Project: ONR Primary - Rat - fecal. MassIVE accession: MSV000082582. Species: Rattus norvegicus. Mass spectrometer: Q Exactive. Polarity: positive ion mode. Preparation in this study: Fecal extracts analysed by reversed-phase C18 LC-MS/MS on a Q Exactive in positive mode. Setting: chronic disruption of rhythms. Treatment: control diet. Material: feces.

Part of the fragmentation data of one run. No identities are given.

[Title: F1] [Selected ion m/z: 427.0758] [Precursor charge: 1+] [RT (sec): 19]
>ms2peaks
[98.975, 105]
[108.885, 39]
[116.986, 61]
[158.996, 89]
[170.997, 68]
[177.007, 52]
[201.007, 197]
[219.018, 361]
[237.029, 183]
[243.018, 262]
[261.029, 604]
[279.039, 999]
[280.043, 61]
[297.049, 94]
[307.032, 313]
[321.050, 532]
[339.964, 55]
[427.075, 77]

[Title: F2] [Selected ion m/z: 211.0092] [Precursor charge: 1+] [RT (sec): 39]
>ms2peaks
[53.082, 47]
[110.060, 53]
[152.069, 69]
[167.020, 360]
[211.009, 999]

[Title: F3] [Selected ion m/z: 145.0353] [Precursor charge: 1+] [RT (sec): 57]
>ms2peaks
[56.965, 12]
[71.952, 10]
[72.081, 44]
[84.960, 999]
[85.964, 10]
[86.096, 18]
[97.008, 19]
[102.970, 139]
[104.009, 13]
[118.065, 37]
[120.981, 43]
[121.966, 109]
[122.019, 652]
[126.955, 15]

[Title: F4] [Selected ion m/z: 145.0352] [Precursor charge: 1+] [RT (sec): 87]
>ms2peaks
[56.965, 23]
[60.987, 10]
[62.930, 17]
[71.952, 13]
[72.081, 14]
[84.960, 999]
[85.963, 17]
[86.956, 13]
[97.008, 42]
[102.970, 175]
[120.981, 50]
[121.966, 110]
[122.019, 715]
[126.956, 14]
[128.020, 12]

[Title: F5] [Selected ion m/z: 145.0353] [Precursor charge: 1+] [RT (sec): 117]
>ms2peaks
[56.965, 17]
[71.952, 11]
[72.081, 10]
[84.960, 999]
[85.963, 20]
[97.008, 35]
[100.112, 18]
[102.970, 174]
[104.009, 16]
[120.981, 50]
[121.966, 132]
[122.019, 704]
[145.037, 10]

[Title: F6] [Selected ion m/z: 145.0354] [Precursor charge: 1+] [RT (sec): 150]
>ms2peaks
[53.967, 11]
[56.965, 23]
[62.930, 44]
[78.997, 21]
[84.960, 958]
[85.963, 17]
[97.008, 64]
[100.112, 13]
[102.970, 170]
[104.009, 49]
[120.024, 15]
[120.981, 44]
[121.966, 222]
[122.019, 999]
[145.036, 18]

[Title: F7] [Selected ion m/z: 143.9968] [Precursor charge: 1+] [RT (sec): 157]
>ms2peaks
[56.965, 20]
[78.998, 18]
[79.018, 32]
[84.960, 999]
[97.008, 57]
[102.013, 11]
[102.970, 130]
[120.024, 186]
[120.981, 41]
[121.966, 50]
[122.019, 197]

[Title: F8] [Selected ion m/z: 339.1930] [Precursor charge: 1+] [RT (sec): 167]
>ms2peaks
[70.074, 29]
[83.086, 44]
[84.081, 37]
[86.096, 38]
[126.092, 188]
[181.098, 47]
[194.118, 51]
[196.097, 999]
[197.081, 256]
[197.099, 39]
[300.043, 42]

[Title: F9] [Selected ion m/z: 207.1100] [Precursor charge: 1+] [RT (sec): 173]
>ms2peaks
[84.960, 999]
[90.123, 13]
[91.912, 19]
[102.970, 152]
[115.966, 14]
[120.982, 32]
[125.986, 151]
[130.979, 12]
[143.997, 344]
[147.081, 29]
[149.061, 58]
[161.096, 16]
[162.008, 23]
[165.102, 276]
[166.106, 16]
[167.013, 16]

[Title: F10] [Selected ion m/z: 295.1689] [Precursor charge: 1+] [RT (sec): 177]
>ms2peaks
[90.977, 44]
[181.101, 72]
[195.118, 51]
[207.117, 146]
[208.125, 36]
[209.133, 145]
[220.125, 71]
[221.133, 61]
[249.164, 999]
[250.169, 78]
[267.139, 68]
[295.172, 704]

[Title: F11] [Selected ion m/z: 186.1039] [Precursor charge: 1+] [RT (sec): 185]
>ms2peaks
[51.062, 10]
[84.960, 286]
[85.963, 19]
[88.022, 59]
[102.970, 59]
[125.986, 15]
[143.086, 26]
[145.102, 16]
[168.138, 17]
[186.104, 999]

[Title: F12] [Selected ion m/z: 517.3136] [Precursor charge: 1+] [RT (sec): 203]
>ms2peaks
[72.940, 30]
[85.011, 28]
[91.913, 28]
[409.274, 125]
[427.285, 62]
[517.318, 999]

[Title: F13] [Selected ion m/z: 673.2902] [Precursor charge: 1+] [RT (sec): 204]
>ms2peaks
[83.086, 15]
[126.091, 12]
[135.156, 11]
[164.071, 15]
[180.102, 21]
[187.910, 10]
[271.143, 23]
[285.160, 56]
[325.155, 11]
[343.166, 329]
[344.173, 999]
[345.176, 74]
[365.123, 12]
[469.254, 21]
[548.206, 40]
[673.289, 109]

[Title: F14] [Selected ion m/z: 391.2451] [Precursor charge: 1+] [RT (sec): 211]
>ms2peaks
[125.967, 40]
[391.248, 999]

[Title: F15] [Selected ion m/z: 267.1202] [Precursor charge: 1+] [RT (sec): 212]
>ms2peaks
[80.014, 53]
[84.081, 52]
[105.070, 50]
[213.128, 58]
[267.120, 999]

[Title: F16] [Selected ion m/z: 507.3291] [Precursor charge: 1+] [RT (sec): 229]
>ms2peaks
[53.942, 55]
[152.172, 69]
[171.092, 100]
[180.102, 122]
[275.015, 74]
[303.168, 77]
[329.034, 77]
[375.448, 77]
[496.536, 74]
[507.330, 999]

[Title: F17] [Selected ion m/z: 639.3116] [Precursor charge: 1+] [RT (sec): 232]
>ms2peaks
[91.912, 12]
[171.875, 14]
[210.050, 14]
[212.066, 608]
[213.069, 19]
[224.066, 899]
[225.070, 32]
[337.150, 69]
[345.156, 999]
[346.160, 82]
[357.072, 16]
[389.145, 561]
[390.151, 31]
[461.230, 14]
[470.243, 165]
[514.229, 437]
[515.231, 54]
[639.310, 110]

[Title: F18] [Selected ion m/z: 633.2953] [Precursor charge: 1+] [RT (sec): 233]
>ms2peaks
[65.062, 42]
[79.918, 42]
[146.993, 54]
[154.951, 49]
[257.283, 46]
[293.129, 58]
[383.129, 999]
[401.139, 519]
[508.212, 411]
[509.224, 61]
[518.311, 63]
[633.288, 173]

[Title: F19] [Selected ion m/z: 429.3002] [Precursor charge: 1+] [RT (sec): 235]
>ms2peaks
[81.070, 421]
[93.070, 170]
[95.086, 322]
[107.086, 304]
[109.102, 166]
[121.102, 105]
[133.102, 164]
[145.101, 121]
[157.101, 268]
[159.117, 290]
[161.133, 121]
[171.117, 118]
[173.133, 106]
[187.148, 122]
[211.148, 280]
[393.279, 142]
[411.291, 999]
[429.303, 702]

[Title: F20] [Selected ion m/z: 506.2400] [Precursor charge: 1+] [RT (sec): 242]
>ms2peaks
[56.929, 35]
[81.071, 41]
[137.040, 48]
[171.092, 245]
[206.977, 56]
[209.056, 46]
[240.868, 50]
[357.423, 44]
[383.187, 52]
[401.202, 185]
[419.212, 99]
[437.224, 88]
[465.219, 243]
[483.226, 999]
[484.229, 99]

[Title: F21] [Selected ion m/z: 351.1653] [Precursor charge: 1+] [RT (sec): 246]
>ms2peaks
[81.070, 24]
[95.086, 35]
[109.101, 73]
[131.085, 35]
[157.101, 49]
[159.117, 31]
[171.116, 39]
[187.112, 24]
[195.117, 25]
[209.132, 48]
[226.082, 999]
[227.085, 44]
[227.177, 29]
[251.181, 26]
[287.199, 74]
[305.211, 180]
[333.210, 121]
[351.166, 640]

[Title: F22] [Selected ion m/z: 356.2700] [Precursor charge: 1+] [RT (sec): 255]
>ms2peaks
[81.070, 191]
[95.086, 250]
[101.060, 148]
[105.070, 252]
[107.086, 227]
[119.086, 163]
[121.102, 210]
[131.086, 151]
[133.101, 154]
[135.117, 175]
[145.101, 225]
[159.117, 235]
[161.132, 143]
[185.133, 177]
[199.148, 162]
[213.164, 183]
[227.179, 159]
[356.267, 999]

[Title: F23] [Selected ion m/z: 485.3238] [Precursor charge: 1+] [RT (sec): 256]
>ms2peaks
[61.040, 47]
[125.097, 86]
[133.834, 48]
[180.102, 77]
[253.310, 57]
[485.324, 999]

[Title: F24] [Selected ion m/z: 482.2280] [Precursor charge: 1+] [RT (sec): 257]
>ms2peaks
[54.061, 20]
[85.065, 29]
[106.065, 98]
[108.048, 37]
[148.076, 33]
[166.086, 51]
[180.103, 109]
[285.160, 190]
[313.154, 999]
[314.157, 86]
[411.290, 33]
[420.692, 23]

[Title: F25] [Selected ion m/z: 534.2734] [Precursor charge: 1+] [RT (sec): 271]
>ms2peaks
[56.960, 43]
[393.212, 77]
[411.218, 95]
[429.234, 438]
[447.243, 999]
[448.246, 89]
[452.979, 59]
[465.252, 525]
[493.248, 226]
[511.258, 792]
[512.261, 77]

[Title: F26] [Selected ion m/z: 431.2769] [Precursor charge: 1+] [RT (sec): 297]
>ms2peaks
[69.070, 59]
[81.070, 54]
[90.977, 64]
[95.086, 109]
[105.070, 55]
[107.086, 58]
[109.101, 78]
[133.101, 52]
[145.101, 42]
[175.113, 53]
[212.965, 44]
[395.291, 55]
[413.304, 87]
[431.273, 999]

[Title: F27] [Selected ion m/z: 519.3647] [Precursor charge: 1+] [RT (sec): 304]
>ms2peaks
[159.981, 63]
[160.152, 71]
[173.869, 83]
[389.017, 72]
[431.246, 98]
[450.262, 116]
[501.356, 85]
[519.370, 999]

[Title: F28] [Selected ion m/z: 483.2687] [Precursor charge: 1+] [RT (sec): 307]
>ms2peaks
[75.027, 225]
[90.977, 999]
[92.053, 51]
[133.101, 12]
[174.095, 20]
[199.149, 15]
[213.165, 37]
[227.180, 11]
[274.952, 14]
[290.336, 11]
[319.242, 15]
[337.253, 42]
[338.254, 11]
[428.299, 89]
[429.301, 57]
[437.264, 482]
[438.268, 54]
[446.310, 15]

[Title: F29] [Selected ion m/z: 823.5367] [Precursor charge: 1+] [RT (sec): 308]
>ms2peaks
[81.070, 42]
[91.913, 32]
[94.045, 23]
[413.242, 78]
[415.282, 109]
[431.247, 723]
[432.253, 37]
[449.258, 999]
[450.260, 59]
[512.554, 29]

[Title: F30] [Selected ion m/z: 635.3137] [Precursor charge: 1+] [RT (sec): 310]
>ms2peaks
[164.047, 43]
[180.102, 61]
[206.049, 35]
[224.060, 220]
[236.060, 16]
[242.069, 71]
[254.070, 41]
[331.136, 214]
[343.141, 119]
[349.144, 999]
[350.148, 77]
[361.143, 47]
[367.154, 306]
[372.160, 42]
[385.143, 92]
[456.217, 106]
[510.228, 149]
[635.318, 32]

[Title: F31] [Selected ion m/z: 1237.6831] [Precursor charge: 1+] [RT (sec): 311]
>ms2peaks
[148.073, 76]
[171.942, 34]
[202.084, 564]
[212.066, 212]
[224.066, 776]
[312.249, 34]
[315.168, 999]
[327.168, 169]
[337.150, 683]
[349.152, 55]
[372.239, 41]
[587.889, 40]
[619.348, 42]
[641.323, 62]
[1024.340, 39]

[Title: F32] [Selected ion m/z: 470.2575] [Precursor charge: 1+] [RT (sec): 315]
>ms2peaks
[50.032, 13]
[62.987, 14]
[68.026, 17]
[80.948, 30]
[107.085, 20]
[156.132, 21]
[162.872, 18]
[171.138, 34]
[194.863, 17]
[429.231, 350]
[430.233, 33]
[447.242, 999]
[448.247, 139]

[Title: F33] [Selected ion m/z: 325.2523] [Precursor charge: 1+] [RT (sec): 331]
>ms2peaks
[80.948, 54]
[81.070, 45]
[95.086, 52]
[105.071, 54]
[112.041, 45]
[145.101, 353]
[147.117, 879]
[159.117, 57]
[161.133, 72]
[165.128, 81]
[173.160, 47]
[179.901, 45]
[199.148, 55]
[307.242, 214]
[325.250, 999]

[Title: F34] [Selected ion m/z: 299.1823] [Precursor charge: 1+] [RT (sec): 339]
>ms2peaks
[57.070, 88]
[69.071, 88]
[81.070, 103]
[85.948, 68]
[189.868, 75]
[193.830, 83]
[253.196, 151]
[279.152, 82]
[299.179, 999]

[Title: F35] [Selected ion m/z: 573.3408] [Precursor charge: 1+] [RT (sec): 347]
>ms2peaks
[91.910, 12]
[146.058, 182]
[148.073, 208]
[184.074, 23]
[202.084, 999]
[203.088, 54]
[269.163, 19]
[281.162, 52]
[283.178, 15]
[315.168, 591]
[316.172, 48]
[327.168, 250]
[328.171, 21]
[437.265, 94]
[573.343, 88]

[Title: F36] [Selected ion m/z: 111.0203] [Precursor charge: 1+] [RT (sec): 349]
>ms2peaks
[55.055, 21]
[59.996, 22]
[68.956, 18]
[72.937, 21]
[77.999, 129]
[79.000, 26]
[79.018, 22]
[87.004, 999]
[88.004, 483]
[89.002, 115]
[96.009, 128]
[97.010, 222]
[98.007, 50]

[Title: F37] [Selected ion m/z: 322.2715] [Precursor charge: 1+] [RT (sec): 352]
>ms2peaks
[50.918, 18]
[206.186, 27]
[281.051, 126]
[283.031, 140]
[299.062, 999]
[300.062, 200]
[322.273, 314]

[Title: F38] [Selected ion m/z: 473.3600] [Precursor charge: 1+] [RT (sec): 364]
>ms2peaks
[64.978, 272]
[88.889, 77]
[129.143, 62]
[200.952, 123]
[244.941, 67]
[473.364, 999]

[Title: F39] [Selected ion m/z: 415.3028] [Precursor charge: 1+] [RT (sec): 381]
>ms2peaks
[115.037, 356]
[323.258, 21]
[415.303, 999]

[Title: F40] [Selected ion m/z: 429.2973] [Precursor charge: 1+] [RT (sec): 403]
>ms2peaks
[81.070, 40]
[149.097, 244]
[160.960, 40]
[429.296, 999]

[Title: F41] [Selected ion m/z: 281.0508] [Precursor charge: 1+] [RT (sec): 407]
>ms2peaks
[64.978, 773]
[82.945, 999]
[95.086, 659]
[176.163, 479]
[221.929, 538]
[267.000, 706]
[273.008, 481]
[281.051, 599]

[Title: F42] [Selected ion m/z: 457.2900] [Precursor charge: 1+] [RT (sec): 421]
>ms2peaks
[59.075, 56]
[65.952, 54]
[115.037, 583]
[306.160, 59]
[457.288, 999]

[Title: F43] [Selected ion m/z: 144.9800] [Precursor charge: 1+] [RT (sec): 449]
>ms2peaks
[62.930, 196]
[103.956, 113]
[121.966, 999]
[144.982, 50]

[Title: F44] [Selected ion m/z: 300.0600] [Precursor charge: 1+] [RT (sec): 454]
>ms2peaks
[67.881, 78]
[283.030, 145]
[300.063, 999]

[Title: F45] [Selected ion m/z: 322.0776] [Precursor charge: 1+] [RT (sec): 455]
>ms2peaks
[111.975, 23]
[267.001, 36]
[281.051, 122]
[283.031, 61]
[299.062, 999]
[300.062, 134]

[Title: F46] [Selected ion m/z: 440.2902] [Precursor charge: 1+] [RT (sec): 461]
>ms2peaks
[67.968, 77]
[73.929, 59]
[84.012, 59]
[90.977, 275]
[109.102, 67]
[134.905, 74]
[143.173, 68]
[157.028, 86]
[182.181, 64]
[186.065, 126]
[277.216, 91]
[288.117, 73]
[429.751, 80]
[440.288, 999]

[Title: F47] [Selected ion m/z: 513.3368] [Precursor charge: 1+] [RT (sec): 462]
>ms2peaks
[64.977, 60]
[91.912, 88]
[179.104, 77]
[333.205, 74]
[337.157, 77]
[355.934, 72]
[361.217, 154]
[471.346, 119]
[473.557, 83]
[513.337, 999]

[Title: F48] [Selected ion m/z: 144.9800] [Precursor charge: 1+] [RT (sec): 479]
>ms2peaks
[62.930, 189]
[80.940, 10]
[100.112, 13]
[103.956, 115]
[121.966, 999]
[144.982, 55]

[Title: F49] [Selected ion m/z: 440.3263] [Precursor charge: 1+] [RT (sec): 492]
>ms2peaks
[53.970, 16]
[72.017, 22]
[90.977, 106]
[134.006, 24]
[158.034, 173]
[160.050, 23]
[284.753, 26]
[305.281, 94]
[421.967, 25]
[440.327, 999]

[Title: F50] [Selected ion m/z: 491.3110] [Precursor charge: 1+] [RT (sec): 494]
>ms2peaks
[60.074, 50]
[64.022, 48]
[67.053, 53]
[71.036, 57]
[82.946, 60]
[90.977, 255]
[245.102, 64]
[341.245, 341]
[347.287, 72]
[491.310, 999]

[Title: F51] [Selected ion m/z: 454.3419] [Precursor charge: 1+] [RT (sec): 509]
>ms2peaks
[53.990, 7]
[172.050, 170]
[213.088, 32]
[240.729, 9]
[305.282, 102]
[454.342, 999]

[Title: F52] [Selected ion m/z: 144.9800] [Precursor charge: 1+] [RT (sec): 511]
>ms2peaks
[62.930, 203]
[80.940, 11]
[100.112, 14]
[103.956, 112]
[121.966, 999]
[122.970, 13]
[131.962, 11]
[144.982, 55]

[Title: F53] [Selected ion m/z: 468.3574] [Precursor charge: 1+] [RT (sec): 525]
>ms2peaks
[91.913, 33]
[184.890, 27]
[186.066, 150]
[275.196, 23]
[305.282, 130]
[468.358, 999]

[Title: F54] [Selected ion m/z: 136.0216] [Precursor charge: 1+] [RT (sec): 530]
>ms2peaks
[109.077, 34]
[136.022, 999]

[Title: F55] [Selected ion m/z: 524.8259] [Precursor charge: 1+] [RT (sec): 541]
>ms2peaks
[73.061, 36]
[149.084, 42]
[184.889, 999]
[252.876, 657]
[320.863, 311]

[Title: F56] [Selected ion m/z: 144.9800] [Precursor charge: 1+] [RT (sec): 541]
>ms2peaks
[62.930, 172]
[100.112, 17]
[103.956, 114]
[120.965, 13]
[121.966, 999]
[122.971, 11]
[144.982, 59]

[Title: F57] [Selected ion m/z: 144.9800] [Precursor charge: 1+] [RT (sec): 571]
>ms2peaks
[62.930, 179]
[100.112, 13]
[103.956, 127]
[120.965, 14]
[121.966, 999]
[122.970, 11]
[144.982, 54]

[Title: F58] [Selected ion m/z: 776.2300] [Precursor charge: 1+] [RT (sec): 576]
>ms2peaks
[73.047, 539]
[91.057, 999]
[149.045, 145]
[167.056, 317]
[223.064, 284]
[225.043, 269]
[268.979, 90]
[281.052, 115]
[285.010, 520]
[297.082, 79]
[299.062, 728]
[300.062, 97]
[355.071, 701]
[356.072, 114]
[359.029, 469]
[360.030, 35]
[371.103, 174]
[429.091, 79]

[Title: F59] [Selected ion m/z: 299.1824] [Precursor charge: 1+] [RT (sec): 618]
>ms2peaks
[60.032, 51]
[90.977, 113]
[162.998, 132]
[221.889, 89]
[289.784, 68]
[299.183, 999]

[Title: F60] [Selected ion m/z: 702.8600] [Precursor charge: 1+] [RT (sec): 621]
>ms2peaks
[60.998, 49]
[90.977, 559]
[158.964, 666]
[162.948, 48]
[190.177, 47]
[226.952, 999]
[294.941, 59]
[344.311, 49]
[345.143, 50]
